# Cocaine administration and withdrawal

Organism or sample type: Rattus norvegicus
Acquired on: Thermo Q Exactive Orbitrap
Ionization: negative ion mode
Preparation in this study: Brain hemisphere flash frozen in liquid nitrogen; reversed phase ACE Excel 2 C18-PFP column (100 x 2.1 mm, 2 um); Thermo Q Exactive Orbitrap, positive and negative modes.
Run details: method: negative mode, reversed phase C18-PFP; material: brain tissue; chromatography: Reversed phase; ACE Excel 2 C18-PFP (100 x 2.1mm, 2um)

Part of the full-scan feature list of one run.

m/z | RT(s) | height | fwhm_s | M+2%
258.1 | 141 | 3.0e4 | 2 | -
221.1 | 142 | 9.5e3 | 2 | -
972.1 | 142 | 5.9e3 | 3 | -
282.2 | 142 | 7.8e3 | 5 | -
704.2 | 142 | 7.5e3 | 3 | -
393.4 | 142 | 6.8e3 | 2 | -
122.0 | 143 | 4.4e4 | 2 | -
248.0 | 143 | 2.0e4 | 2 | -
308.1 | 143 | 1.0e4 | 1 | -
718.5 | 143 | 6.9e3 | 3 | -
468.2 | 143 | 6.6e3 | 2 | -
971.1 | 143 | 5.8e3 | 5 | -
389.2 | 143 | 2.9e4 | 2 | 12
765.6 | 143 | 1.9e4 | 2 | -
330.2 | 143 | 1.0e4 | 2 | 24
492.1 | 143 | 9.0e3 | 3 | -
272.1 | 143 | 6.7e3 | 2 | -
719.0 | 143 | 6.1e3 | 4 | -
326.1 | 144 | 1.7e4 | 4 | -
325.2 | 144 | 1.3e4 | 2 | -
484.0 | 144 | 9.4e3 | 2 | -
572.2 | 144 | 8.6e3 | 3 | -
310.1 | 144 | 8.0e3 | 2 | -
958.1 | 144 | 6.3e3 | 2 | -
466.2 | 144 | 1.2e4 | 2 | -
383.3 | 144 | 1.1e4 | 2 | -
729.7 | 144 | 7.5e3 | 3 | -
465.2 | 144 | 6.9e3 | 2 | -
852.1 | 145 | 1.0e4 | 5 | -
458.2 | 145 | 9.2e3 | 2 | -
354.2 | 145 | 7.5e3 | 2 | -
669.2 | 145 | 7.3e3 | 3 | -
862.1 | 145 | 5.8e3 | 3 | -
269.1 | 145 | 4.1e4 | 2 | -
851.1 | 145 | 3.2e4 | 2 | 13
801.6 | 145 | 1.0e4 | 4 | -
573.2 | 145 | 5.7e3 | 3 | -
463.2 | 146 | 1.0e4 | 3 | -
322.2 | 146 | 5.3e4 | 2 | 6
260.2 | 146 | 2.2e4 | 2 | -
370.1 | 146 | 1.3e4 | 2 | -
919.9 | 146 | 1.0e4 | 4 | -
795.4 | 146 | 5.7e3 | 4 | -
327.1 | 147 | 6.4e3 | 6 | -
288.2 | 147 | 1.2e4 | 2 | -
580.2 | 147 | 9.3e3 | 2 | -
880.8 | 147 | 7.5e3 | 4 | -
279.1 | 147 | 5.8e3 | 7 | -
920.6 | 147 | 5.7e3 | 2 | -
192.1 | 148 | 2.8e4 | 2 | -
880.2 | 148 | 1.1e4 | 3 | -
485.9 | 148 | 1.1e4 | 2 | -
165.0 | 148 | 1.0e4 | 3 | -
493.1 | 148 | 9.5e3 | 2 | -
914.6 | 148 | 7.6e3 | 3 | -
515.2 | 148 | 6.8e3 | 3 | -
913.5 | 148 | 6.2e3 | 6 | -
275.1 | 148 | 2.2e4 | 1 | -
549.2 | 148 | 8.1e3 | 2 | -
468.2 | 148 | 7.7e3 | 2 | -
523.1 | 148 | 7.3e3 | 2 | -
691.0 | 148 | 7.0e3 | 4 | -
485.3 | 148 | 6.4e3 | 3 | -
283.3 | 148 | 6.1e3 | 4 | -
446.3 | 149 | 1.1e4 | 2 | -
222.1 | 149 | 3.2e4 | 2 | -
227.2 | 149 | 8.0e3 | 3 | -
914.9 | 149 | 6.9e3 | 4 | -
351.1 | 150 | 8.6e3 | 3 | -
206.1 | 150 | 8.4e3 | 3 | -
297.1 | 150 | 6.8e3 | 2 | -
840.1 | 150 | 1.5e4 | 2 | -
832.6 | 150 | 7.0e3 | 3 | -
417.3 | 150 | 6.7e3 | 5 | -
884.4 | 151 | 1.4e4 | 4 | -
912.7 | 151 | 1.2e4 | 2 | -
885.1 | 151 | 1.1e4 | 3 | -
822.4 | 152 | 2.1e4 | 3 | -
245.2 | 152 | 1.7e4 | 2 | -
450.3 | 152 | 9.6e3 | 2 | -
748.4 | 152 | 7.3e3 | 3 | -
833.7 | 152 | 1.3e4 | 3 | -
405.1 | 152 | 1.2e4 | 2 | -
286.2 | 152 | 6.5e3 | 3 | -
284.2 | 152 | 6.4e3 | 3 | -
912.4 | 152 | 8.8e3 | 2 | -
954.3 | 152 | 7.8e3 | 3 | -
834.3 | 152 | 5.7e3 | 4 | -
126.1 | 153 | 1.5e4 | 2 | -
661.4 | 153 | 1.1e4 | 2 | -
221.1 | 153 | 9.6e3 | 2 | -
549.2 | 153 | 9.4e3 | 3 | -
578.2 | 153 | 8.1e3 | 2 | -
963.2 | 153 | 6.6e3 | 4 | -
144.0 | 154 | 3.9e4 | 2 | -
915.2 | 154 | 1.1e4 | 3 | -
214.1 | 154 | 9.4e3 | 2 | -
989.5 | 154 | 9.1e3 | 2 | -
427.3 | 154 | 8.2e3 | 3 | -
576.2 | 155 | 1.8e4 | 4 | -
728.8 | 155 | 1.2e4 | 3 | -
990.1 | 155 | 6.9e3 | 7 | -
309.1 | 155 | 4.3e4 | 2 | 9
215.1 | 155 | 1.8e4 | 2 | -
372.2 | 155 | 1.1e4 | 3 | -
302.2 | 156 | 8.8e3 | 2 | -
265.2 | 156 | 7.8e3 | 2 | -
259.1 | 156 | 7.3e3 | 2 | -
840.2 | 156 | 8.0e3 | 2 | -
478.2 | 156 | 7.6e3 | 5 | -
577.2 | 156 | 6.8e3 | 4 | -
793.0 | 156 | 6.7e3 | 7 | -
534.1 | 156 | 5.7e3 | 6 | -
453.9 | 157 | 1.2e4 | 4 | -
851.0 | 157 | 1.2e4 | 3 | -
830.1 | 157 | 6.7e3 | 3 | -
436.2 | 157 | 1.5e4 | 4 | -
592.3 | 157 | 7.7e3 | 2 | -
873.2 | 157 | 5.9e3 | 5 | -
852.5 | 157 | 5.9e3 | 4 | -
858.2 | 158 | 3.6e4 | 2 | 15
271.2 | 158 | 1.4e4 | 3 | -
214.2 | 158 | 7.3e3 | 3 | -
766.6 | 158 | 9.0e3 | 2 | -
762.1 | 158 | 8.6e3 | 3 | -
500.3 | 158 | 7.4e3 | 2 | -
803.2 | 158 | 5.9e3 | 4 | -
275.2 | 159 | 3.2e4 | 2 | -
751.0 | 159 | 3.0e4 | 3 | -
288.2 | 159 | 2.3e4 | 2 | -
194.1 | 159 | 1.2e4 | 2 | -
411.2 | 159 | 1.0e4 | 3 | -
796.6 | 159 | 7.9e3 | 2 | -
503.2 | 159 | 6.5e3 | 5 | -
409.4 | 159 | 6.3e3 | 3 | -
754.9 | 159 | 2.7e4 | 2 | 16
814.1 | 159 | 7.5e3 | 4 | -
123.0 | 159 | 6.8e3 | 2 | -
338.3 | 159 | 6.6e3 | 7 | -
610.2 | 159 | 6.2e3 | 4 | -
808.4 | 160 | 5.7e3 | 6 | -
886.7 | 160 | 2.5e4 | 3 | -
819.4 | 160 | 1.3e4 | 3 | -
878.5 | 160 | 7.8e3 | 2 | -
897.6 | 160 | 6.4e3 | 4 | -
931.4 | 160 | 5.9e3 | 3 | -
887.3 | 161 | 1.2e4 | 3 | -
886.3 | 161 | 9.8e3 | 5 | -
678.6 | 161 | 9.2e3 | 3 | -
932.6 | 162 | 1.1e4 | 3 | -
425.2 | 162 | 1.0e4 | 5 | -
562.2 | 162 | 1.2e4 | 3 | -
922.7 | 162 | 7.8e3 | 4 | -
399.2 | 162 | 7.0e3 | 2 | -
972.8 | 162 | 6.4e3 | 2 | -
474.1 | 162 | 5.7e3 | 2 | -
836.1 | 162 | 1.5e4 | 2 | -
271.2 | 162 | 1.0e4 | 2 | -
570.4 | 162 | 9.6e3 | 3 | -
761.0 | 162 | 9.5e3 | 3 | -
917.0 | 162 | 8.7e3 | 3 | -
421.5 | 162 | 7.9e3 | 3 | -
473.2 | 162 | 7.9e3 | 3 | -
951.0 | 162 | 7.1e3 | 2 | -
424.1 | 163 | 3.4e4 | 6 | -
286.1 | 163 | 1.2e4 | 2 | -
916.4 | 163 | 1.1e4 | 1 | -
471.3 | 163 | 9.9e3 | 2 | -
522.2 | 163 | 9.1e3 | 2 | -
571.2 | 163 | 7.9e3 | 2 | -
869.2 | 163 | 6.0e3 | 6 | -
422.1 | 164 | 4.7e4 | 9 | -
439.4 | 164 | 1.2e4 | 5 | -
863.3 | 164 | 7.5e3 | 6 | -
371.2 | 164 | 7.2e3 | 3 | -
814.9 | 164 | 4.5e4 | 2 | 11
802.0 | 164 | 3.2e4 | 2 | -
837.2 | 164 | 2.3e4 | 2 | -
859.2 | 164 | 1.0e4 | 2 | -
436.2 | 165 | 1.4e4 | 2 | -
828.9 | 165 | 8.7e3 | 3 | -
602.0 | 165 | 6.0e3 | 3 | -
467.2 | 165 | 1.0e4 | 3 | -
922.3 | 166 | 2.5e4 | 2 | -
242.2 | 166 | 2.4e4 | 2 | -
781.1 | 166 | 1.6e4 | 4 | 17
712.0 | 166 | 1.2e4 | 3 | -
520.1 | 166 | 9.6e3 | 4 | -
372.3 | 166 | 6.7e3 | 4 | -
862.1 | 166 | 6.3e3 | 7 | -
823.2 | 166 | 4.6e4 | 2 | -
378.1 | 166 | 1.7e4 | 2 | -
423.2 | 166 | 1.6e4 | 9 | -
380.2 | 166 | 1.5e4 | 2 | -
845.2 | 166 | 1.1e4 | 5 | -
846.3 | 166 | 1.1e4 | 5 | -
207.1 | 166 | 6.6e3 | 5 | -
862.7 | 166 | 5.8e3 | 5 | -
230.2 | 167 | 1.5e4 | 2 | -
631.3 | 167 | 1.1e4 | 3 | -
969.1 | 167 | 9.6e3 | 3 | -
498.0 | 167 | 8.8e3 | 2 | -
867.3 | 167 | 8.7e3 | 5 | -
229.1 | 167 | 7.0e3 | 3 | -
425.2 | 167 | 1.5e4 | 2 | 14
462.2 | 167 | 1.0e4 | 3 | -
907.8 | 168 | 7.4e3 | 2 | -
370.2 | 168 | 8.6e3 | 2 | -
389.3 | 168 | 6.9e3 | 3 | -
305.1 | 169 | 7.8e3 | 2 | -
377.2 | 169 | 5.9e3 | 3 | -
410.3 | 169 | 2.5e4 | 2 | 14
861.6 | 169 | 7.7e3 | 5 | -
444.1 | 169 | 6.6e3 | 15 | -
803.4 | 170 | 5.7e3 | 3 | -
265.1 | 170 | 5.7e3 | 2 | -
750.1 | 170 | 1.8e4 | 2 | -
379.2 | 170 | 1.0e4 | 2 | -
760.7 | 170 | 8.2e3 | 3 | -
763.8 | 170 | 6.0e3 | 4 | -
229.2 | 171 | 9.0e3 | 2 | -
263.1 | 171 | 7.0e3 | 2 | -
596.3 | 171 | 6.3e3 | 3 | -
815.1 | 171 | 5.7e3 | 7 | -
574.2 | 171 | 1.5e4 | 2 | 16
606.9 | 171 | 6.1e3 | 3 | -
940.3 | 171 | 5.9e3 | 5 | -
522.2 | 171 | 7.6e3 | 7 | -
939.6 | 171 | 7.2e3 | 6 | -
543.4 | 172 | 1.1e4 | 2 | -
524.2 | 172 | 5.7e3 | 4 | -
206.1 | 172 | 2.1e4 | 2 | -
465.2 | 172 | 1.2e4 | 2 | -
786.1 | 172 | 5.7e3 | 2 | -
699.1 | 173 | 1.2e4 | 2 | -
340.3 | 173 | 5.8e3 | 3 | -
336.1 | 173 | 2.5e4 | 2 | 21
267.1 | 173 | 5.7e3 | 2 | -
859.1 | 174 | 2.7e4 | 3 | 26
494.9 | 174 | 2.0e4 | 2 | -
957.7 | 174 | 1.1e4 | 4 | -
441.2 | 174 | 9.2e3 | 2 | -
905.0 | 174 | 9.1e3 | 2 | -
256.1 | 174 | 8.2e3 | 5 | -
455.2 | 174 | 8.0e3 | 3 | -
659.1 | 174 | 7.8e3 | 2 | -
318.2 | 174 | 6.3e3 | 2 | -
387.4 | 174 | 5.9e3 | 2 | -
718.1 | 174 | 5.7e3 | 2 | -
894.2 | 174 | 3.4e4 | 2 | 16
328.3 | 174 | 2.4e4 | 2 | -
330.2 | 174 | 2.2e4 | 2 | -
660.0 | 174 | 1.6e4 | 2 | -
749.6 | 174 | 1.5e4 | 1 | -
329.5 | 174 | 1.4e4 | 2 | -
642.0 | 174 | 1.4e4 | 3 | -
658.0 | 174 | 8.5e3 | 3 | -
332.2 | 174 | 8.0e3 | 2 | -
961.8 | 174 | 7.9e3 | 4 | -
855.0 | 174 | 7.7e3 | 2 | -
664.2 | 174 | 7.6e3 | 3 | -
459.2 | 174 | 6.8e3 | 2 | -
652.0 | 174 | 6.1e3 | 2 | -
595.9 | 174 | 6.0e3 | 2 | -
941.0 | 174 | 5.8e3 | 2 | -
839.0 | 175 | 2.7e4 | 2 | -
471.1 | 175 | 2.3e4 | 2 | 12
423.1 | 175 | 2.0e4 | 2 | -
183.1 | 175 | 1.7e4 | 2 | -
439.0 | 175 | 1.3e4 | 2 | -
857.2 | 175 | 1.1e4 | 3 | -
641.3 | 175 | 1.1e4 | 4 | -
847.8 | 175 | 1.1e4 | 2 | -
634.1 | 175 | 9.8e3 | 2 | -
965.3 | 175 | 7.9e3 | 5 | -
554.1 | 175 | 7.6e3 | 2 | -
645.0 | 175 | 7.2e3 | 2 | -
862.0 | 175 | 7.0e3 | 4 | -
635.4 | 175 | 6.8e3 | 2 | -
812.3 | 175 | 6.8e3 | 3 | -
741.1 | 175 | 6.6e3 | 4 | -
665.2 | 175 | 6.4e3 | 4 | -
960.4 | 175 | 6.4e3 | 3 | -
913.3 | 175 | 6.1e3 | 4 | -
956.3 | 175 | 5.8e3 | 2 | -
280.2 | 175 | 5.8e3 | 2 | -
474.3 | 175 | 4.6e4 | 4 | 11
181.1 | 175 | 3.0e4 | 2 | -
302.2 | 175 | 2.6e4 | 2 | -
428.2 | 175 | 2.4e4 | 3 | -
258.1 | 175 | 2.3e4 | 2 | -
750.9 | 175 | 2.1e4 | 2 | -
844.1 | 175 | 2.0e4 | 3 | -
639.9 | 175 | 2.0e4 | 2 | -
850.0 | 175 | 1.7e4 | 2 | -
479.0 | 175 | 1.5e4 | 2 | -
243.8 | 175 | 1.1e4 | 2 | -
925.4 | 175 | 1.0e4 | 4 | -
662.0 | 175 | 9.1e3 | 3 | -
989.1 | 175 | 9.0e3 | 6 | -
296.1 | 175 | 8.5e3 | 3 | -
934.0 | 175 | 8.4e3 | 4 | -
480.2 | 175 | 8.3e3 | 3 | -
586.2 | 175 | 8.1e3 | 5 | -
355.2 | 175 | 7.9e3 | 3 | -
518.1 | 175 | 7.9e3 | 6 | -
901.4 | 175 | 7.7e3 | 2 | -
855.8 | 175 | 7.5e3 | 2 | -
938.0 | 175 | 6.5e3 | 7 | -
282.1 | 175 | 6.4e3 | 5 | -
808.2 | 175 | 6.3e3 | 5 | -
644.1 | 175 | 6.3e3 | 4 | -
236.1 | 175 | 6.3e3 | 2 | -
930.6 | 175 | 6.1e3 | 4 | -
125.1 | 175 | 6.1e3 | 2 | -
579.2 | 175 | 6.0e3 | 5 | -
556.0 | 175 | 6.0e3 | 2 | -
907.1 | 175 | 5.8e3 | 2 | -
149.1 | 175 | 5.7e3 | 3 | -
383.2 | 175 | 2.1e4 | 2 | -
922.4 | 175 | 2.0e4 | 2 | -
424.1 | 175 | 1.6e4 | 3 | -
437.1 | 175 | 1.6e4 | 3 | -
734.8 | 175 | 1.5e4 | 2 | -
849.1 | 175 | 1.5e4 | 3 | -
638.0 | 175 | 9.3e3 | 2 | -
213.1 | 175 | 9.3e3 | 4 | -
981.7 | 175 | 9.1e3 | 3 | -
593.1 | 175 | 8.5e3 | 2 | -
981.0 | 175 | 8.5e3 | 4 | -
517.0 | 175 | 7.2e3 | 3 | -
932.6 | 175 | 7.1e3 | 5 | -
938.8 | 175 | 7.0e3 | 2 | -
716.6 | 175 | 6.9e3 | 4 | -
298.1 | 175 | 6.6e3 | 2 | -
178.2 | 175 | 6.5e3 | 4 | -
169.1 | 175 | 6.0e3 | 7 | -
884.1 | 175 | 6.0e3 | 5 | -
794.2 | 175 | 5.8e3 | 2 | -
616.8 | 175 | 5.8e3 | 4 | -
316.1 | 175 | 5.7e3 | 3 | -
443.9 | 176 | 5.0e4 | 1 | -
445.9 | 176 | 2.2e4 | 2 | -
958.5 | 176 | 1.9e4 | 1 | -
781.7 | 176 | 1.7e4 | 2 | -
945.5 | 176 | 1.6e4 | 3 | 25
932.2 | 176 | 1.6e4 | 3 | -
558.2 | 176 | 1.4e4 | 3 | -
560.6 | 176 | 1.4e4 | 2 | -
801.8 | 176 | 1.3e4 | 2 | -
956.8 | 176 | 1.3e4 | 2 | -
779.7 | 176 | 1.3e4 | 3 | -
573.3 | 176 | 1.0e4 | 2 | -
468.7 | 176 | 9.9e3 | 3 | -
804.0 | 176 | 9.7e3 | 2 | -
443.3 | 176 | 9.6e3 | 3 | -
699.5 | 176 | 8.3e3 | 2 | -
442.3 | 176 | 7.9e3 | 3 | -
682.5 | 176 | 6.0e3 | 5 | -
807.2 | 176 | 5.7e3 | 4 | -
581.1 | 176 | 2.5e4 | 3 | -
270.1 | 176 | 2.4e4 | 4 | -
900.0 | 176 | 2.3e4 | 3 | -
583.1 | 176 | 2.0e4 | 3 | -
477.4 | 176 | 1.5e4 | 2 | -
605.1 | 176 | 1.1e4 | 4 | -
943.7 | 176 | 1.0e4 | 4 | -
966.0 | 176 | 9.8e3 | 4 | -
492.2 | 176 | 9.2e3 | 2 | -
585.2 | 176 | 9.2e3 | 2 | -
909.1 | 176 | 8.7e3 | 3 | -
559.2 | 176 | 8.5e3 | 3 | -
272.1 | 176 | 7.4e3 | 4 | -
850.9 | 176 | 7.4e3 | 5 | -
758.3 | 176 | 7.4e3 | 5 | -
343.2 | 176 | 6.9e3 | 3 | -
838.0 | 176 | 6.6e3 | 3 | -
828.7 | 176 | 6.6e3 | 4 | -
607.9 | 177 | 3.5e4 | 2 | -
731.9 | 177 | 2.5e4 | 2 | -
910.9 | 177 | 8.1e3 | 5 | -
964.8 | 177 | 7.5e3 | 3 | -
968.0 | 177 | 7.2e3 | 3 | -
990.1 | 177 | 6.7e3 | 2 | -
743.1 | 177 | 4.1e4 | 4 | -
963.9 | 177 | 6.0e3 | 4 | -
745.1 | 177 | 4.2e4 | 4 | 27
888.7 | 177 | 2.6e4 | 2 | -
720.3 | 177 | 2.5e4 | 4 | -
384.1 | 177 | 8.8e3 | 4 | -
834.5 | 177 | 8.5e3 | 3 | -
457.9 | 177 | 7.3e3 | 4 | -
964.3 | 177 | 7.1e3 | 3 | -
729.1 | 177 | 6.5e3 | 2 | -
756.3 | 177 | 6.0e3 | 3 | -
382.0 | 178 | 2.3e4 | 4 | -
929.4 | 178 | 8.4e3 | 3 | -
458.1 | 178 | 8.2e3 | 3 | -
987.2 | 178 | 6.6e3 | 2 | -
991.6 | 178 | 2.0e4 | 3 | -
